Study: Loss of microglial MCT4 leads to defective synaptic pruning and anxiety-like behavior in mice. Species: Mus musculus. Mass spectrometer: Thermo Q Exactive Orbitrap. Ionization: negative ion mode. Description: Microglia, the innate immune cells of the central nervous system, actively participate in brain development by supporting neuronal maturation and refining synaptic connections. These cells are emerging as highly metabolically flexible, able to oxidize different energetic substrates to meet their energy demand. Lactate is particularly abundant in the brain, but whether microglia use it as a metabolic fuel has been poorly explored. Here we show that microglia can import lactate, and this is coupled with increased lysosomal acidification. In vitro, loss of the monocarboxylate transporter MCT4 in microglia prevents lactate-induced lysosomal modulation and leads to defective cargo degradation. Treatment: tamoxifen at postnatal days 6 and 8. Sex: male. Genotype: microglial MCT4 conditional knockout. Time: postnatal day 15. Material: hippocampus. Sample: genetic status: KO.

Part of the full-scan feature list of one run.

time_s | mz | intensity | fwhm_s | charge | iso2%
108 | 380.050 | 1.7e4 | 3 | - | -
108 | 278.051 | 1.6e4 | 4 | - | -
108 | 602.346 | 1.6e4 | 2 | - | -
108 | 261.060 | 1.5e4 | 4 | - | -
108 | 409.988 | 1.5e4 | 6 | - | -
108 | 131.070 | 1.4e4 | 18 | - | -
108 | 118.040 | 1.3e4 | 3 | - | -
108 | 297.082 | 1.3e4 | 10 | - | -
108 | 408.990 | 1.2e4 | 6 | - | -
108 | 219.175 | 1.0e4 | 55 | - | -
108 | 150.001 | 1.0e4 | 2 | - | -
108 | 457.033 | 9.5e3 | 3 | - | -
108 | 437.022 | 7.7e3 | 4 | - | -
108 | 146.965 | 6.9e3 | 2 | - | -
108 | 359.065 | 9.4e4 | 9 | - | -
108 | 185.117 | 6.6e4 | 6 | - | -
108 | 201.149 | 1.9e4 | 3 | - | -
108 | 253.144 | 1.8e4 | 3 | - | -
108 | 201.112 | 1.8e4 | 3 | - | -
108 | 242.985 | 1.7e4 | 22 | - | -
108 | 134.955 | 1.6e4 | 5 | - | -
108 | 199.169 | 1.4e4 | 20 | - | -
108 | 353.070 | 8.2e3 | 4 | - | -
109 | 146.023 | 6.6e4 | 5 | - | -
109 | 222.070 | 3.2e4 | 5 | - | -
109 | 329.233 | 2.4e4 | 2 | - | -
109 | 251.112 | 1.4e4 | 12 | - | -
109 | 265.093 | 1.2e4 | 7 | - | -
109 | 207.115 | 8.4e3 | 10 | - | -
109 | 517.071 | 8.3e3 | 4 | - | -
109 | 302.099 | 2.4e4 | 5 | - | -
109 | 452.278 | 2.3e4 | 7 | - | -
109 | 288.084 | 2.0e4 | 5 | - | -
109 | 227.165 | 1.7e4 | 4 | - | -
109 | 504.109 | 1.2e4 | 3 | - | -
109 | 424.003 | 1.2e4 | 5 | - | -
109 | 126.904 | 1.2e4 | 9 | - | -
109 | 162.018 | 9.6e3 | 2 | - | -
109 | 369.035 | 4.5e4 | 5 | - | -
109 | 239.087 | 4.5e4 | 6 | - | -
